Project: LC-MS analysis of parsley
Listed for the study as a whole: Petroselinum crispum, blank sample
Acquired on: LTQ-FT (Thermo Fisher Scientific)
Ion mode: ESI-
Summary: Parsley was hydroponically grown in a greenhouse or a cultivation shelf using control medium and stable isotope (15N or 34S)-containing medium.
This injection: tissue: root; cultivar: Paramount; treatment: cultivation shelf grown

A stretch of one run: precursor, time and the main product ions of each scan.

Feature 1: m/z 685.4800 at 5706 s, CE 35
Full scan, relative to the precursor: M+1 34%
• 255.2511	0.45
• 279.3457	1.00
• 423.3322	0.13
• 429.2771	0.03
• 600.8428	0.02
• 604.0285	0.03
• 667.5060	0.13
• 668.2762	0.02
• 669.1421	0.06

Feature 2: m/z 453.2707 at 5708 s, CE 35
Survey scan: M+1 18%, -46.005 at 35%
• 407.3287	1.00
• 435.0981	0.06

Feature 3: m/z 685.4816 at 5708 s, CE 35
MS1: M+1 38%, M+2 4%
• 239.9939	0.05
• 255.2276	1.00
• 261.1776	0.11
• 362.4426	0.04
• 387.3163	0.06
• 405.3543	0.08
• 423.4381	0.48
• 447.5383	0.06
• 459.4752	0.05
• 465.4166	0.05
• 517.6158	0.04
• 557.5021	0.04
• 567.6728	0.05
• 581.5266	0.08
• 589.5281	0.04
• 597.3144	0.04
• 603.0888	0.08
• 625.2473	0.12
• 629.7163	0.10
• 639.1401	0.16
• 641.4603	0.06
• 649.2049	0.04
• 652.5875	0.04
• 656.5910	0.04
• 663.0910	0.05
• 666.3184	0.05
• 667.6772	0.28
• 668.5965	0.08

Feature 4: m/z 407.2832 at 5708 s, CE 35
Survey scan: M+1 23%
• 343.4144	0.05
• 389.3174	1.00

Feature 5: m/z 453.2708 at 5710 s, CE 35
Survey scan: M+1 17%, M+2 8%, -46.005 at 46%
• 407.3369	1.00
• 435.1286	0.04

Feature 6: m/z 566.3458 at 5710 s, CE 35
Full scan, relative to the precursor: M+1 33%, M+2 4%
• 506.3889	1.00
• 522.1887	0.02

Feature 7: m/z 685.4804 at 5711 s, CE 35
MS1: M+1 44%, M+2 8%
• 255.2401	0.40
• 261.1349	0.02
• 279.3452	1.00
• 423.3599	0.11
• 663.4908	0.03
• 667.3528	0.08
• 670.1019	0.05

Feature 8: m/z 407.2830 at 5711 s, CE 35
• 329.3593	0.02
• 343.3833	0.06
• 389.3437	1.00

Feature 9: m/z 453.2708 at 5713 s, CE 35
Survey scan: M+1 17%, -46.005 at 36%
• 407.3339	1.00
• 435.0188	0.06

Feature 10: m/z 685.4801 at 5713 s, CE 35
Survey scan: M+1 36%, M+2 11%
• 255.3171	0.41
• 279.2441	1.00
• 423.2904	0.14
• 429.4100	0.03
• 447.2854	0.05
• 463.4108	0.03
• 625.4242	0.05
• 639.0255	0.03
• 641.5687	0.03
• 667.7338	0.07

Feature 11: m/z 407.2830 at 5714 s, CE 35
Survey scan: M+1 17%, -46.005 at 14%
• 329.3049	0.03
• 343.3130	0.06
• 389.3653	1.00

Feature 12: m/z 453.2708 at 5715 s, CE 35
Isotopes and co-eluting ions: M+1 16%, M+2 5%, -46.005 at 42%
• 407.3384	1.00
• 435.0707	0.04

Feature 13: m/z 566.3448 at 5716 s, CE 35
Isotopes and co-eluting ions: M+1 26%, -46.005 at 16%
• 506.3523	1.00
• 521.5061	0.02
• 548.8506	0.02

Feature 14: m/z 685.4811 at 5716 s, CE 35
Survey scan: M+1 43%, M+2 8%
• 255.2388	0.25
• 279.1795	1.00
• 404.8919	0.02
• 423.3388	0.13
• 447.3156	0.06
• 567.0988	0.02
• 641.1168	0.03
• 667.6249	0.07

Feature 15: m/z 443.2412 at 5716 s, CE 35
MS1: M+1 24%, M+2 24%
• 143.8252	0.07
• 207.2023	0.05
• 221.2017	0.11
• 241.2311	0.08
• 242.9395	0.10
• 259.0193	0.11
• 261.3300	0.18
• 269.1846	0.05
• 293.0365	0.35
• 294.1102	0.05
• 297.1795	0.06
• 301.3621	0.07
• 305.1651	0.07
• 309.3716	0.06
• 337.3250	0.10
• 353.3998	0.30
• 355.2070	0.09
• 369.1799	0.07
• 375.1156	0.06
• 382.3679	0.06
• 387.2780	1.00
• 388.3401	0.13
• 397.1085	0.48
• 399.3339	0.27
• 407.4504	0.15
• 413.5026	0.25
• 424.7334	0.57
• 425.4358	0.94

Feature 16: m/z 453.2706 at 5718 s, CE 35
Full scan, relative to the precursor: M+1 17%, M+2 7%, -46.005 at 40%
• 407.3593	1.00
• 434.9599	0.04

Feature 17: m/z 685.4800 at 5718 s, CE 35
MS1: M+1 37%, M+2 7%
• 225.1666	0.02
• 255.2551	0.33
• 279.2440	1.00
• 423.3091	0.08
• 447.2665	0.03
• 667.3834	0.02

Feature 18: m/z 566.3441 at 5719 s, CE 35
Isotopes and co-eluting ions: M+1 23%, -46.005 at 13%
• 506.4175	1.00
• 522.2285	0.03
• 548.1465	0.03

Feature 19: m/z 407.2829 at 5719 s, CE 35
• 343.3910	0.06
• 389.3687	1.00

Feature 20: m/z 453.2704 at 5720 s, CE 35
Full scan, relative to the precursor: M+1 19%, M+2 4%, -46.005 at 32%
• 407.3643	1.00
• 435.1272	0.05

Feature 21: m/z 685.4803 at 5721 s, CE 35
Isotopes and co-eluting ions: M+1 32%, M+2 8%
• 255.2618	0.27
• 261.1399	0.02
• 279.2520	1.00
• 423.4116	0.17
• 447.3651	0.03
• 611.2678	0.02
• 621.0722	0.02
• 625.2462	0.04
• 643.2849	0.02
• 667.1517	0.04

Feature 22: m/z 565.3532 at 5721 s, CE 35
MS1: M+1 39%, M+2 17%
• 213.0979	0.10
• 269.1356	0.65
• 271.2807	0.08
• 289.3536	0.12
• 311.1511	0.11
• 316.2803	0.17
• 327.3021	0.08
• 365.0717	0.08
• 381.7871	0.09
• 421.3546	0.14
• 438.1555	0.14
• 447.4585	0.09
• 448.8317	0.23
• 452.9274	0.09
• 459.4745	0.07
• 464.9492	0.07
• 467.3903	0.10
• 475.2446	0.20
• 487.3741	0.20
• 503.2922	0.45
• 505.2695	0.24
• 509.4489	0.09
• 519.5095	0.56
• 520.2776	0.14
• 521.4484	0.23
• 529.9117	0.19
• 547.5611	1.00
• 548.2284	0.10

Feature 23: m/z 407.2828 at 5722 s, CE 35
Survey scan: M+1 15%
• 329.3574	0.02
• 343.4186	0.07
• 389.3368	1.00

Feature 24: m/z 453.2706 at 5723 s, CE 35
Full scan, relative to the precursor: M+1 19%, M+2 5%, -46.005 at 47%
• 407.3625	1.00
• 435.0583	0.04

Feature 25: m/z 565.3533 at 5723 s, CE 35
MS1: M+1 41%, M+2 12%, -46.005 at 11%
• 208.8659	0.14
• 215.2188	0.36
• 238.9041	0.15
• 269.1332	1.00
• 270.1997	0.25
• 270.9734	0.15
• 335.2692	0.17
• 371.0509	0.29
• 432.2179	0.17
• 433.2434	0.20
• 437.5366	0.08
• 447.3322	0.23
• 453.4047	0.08
• 460.8839	0.15
• 479.7383	0.15
• 485.0966	0.29
• 487.9638	0.38
• 491.4798	0.32
• 503.3240	0.60
• 503.9888	0.09
• 519.4863	0.59
• 521.2814	0.35
• 521.9588	0.42
• 523.2446	0.14
• 535.5568	0.23
• 540.6837	0.10
• 547.3322	0.61
• 549.6015	0.34

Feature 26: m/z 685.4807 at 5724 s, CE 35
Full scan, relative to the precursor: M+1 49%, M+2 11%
• 279.2537	1.00
• 423.3577	0.10
• 555.0524	0.02
• 625.1959	0.04
• 667.2697	0.04
• 668.3797	0.04

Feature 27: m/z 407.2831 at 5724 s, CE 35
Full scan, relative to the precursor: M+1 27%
• 343.3928	0.06
• 389.3572	1.00

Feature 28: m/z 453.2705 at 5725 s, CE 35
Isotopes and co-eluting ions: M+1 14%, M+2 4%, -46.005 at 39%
• 407.3443	1.00
• 435.2113	0.04

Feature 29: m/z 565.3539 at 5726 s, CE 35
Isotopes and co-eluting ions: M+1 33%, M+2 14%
• 267.0593	0.08
• 269.1393	0.73
• 270.0514	0.42
• 327.1572	0.16
• 340.8043	0.18
• 384.8584	0.12
• 407.4318	0.09
• 432.3476	0.27
• 433.3917	0.51
• 447.4814	0.16
• 451.3631	0.11
• 462.3254	0.13
• 463.1387	0.18
• 469.5667	0.05
• 491.2550	0.22
• 497.2136	0.06
• 498.0266	0.12
• 503.9961	0.18
• 505.4485	0.14
• 509.3701	0.25
• 517.2683	0.25
• 519.5984	0.43
• 521.2737	1.00
• 529.1548	0.12
• 545.9802	0.35
• 547.4853	0.31
• 549.4470	0.15
• 550.5024	0.06

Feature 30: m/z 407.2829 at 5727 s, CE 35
• 389.3545	1.00
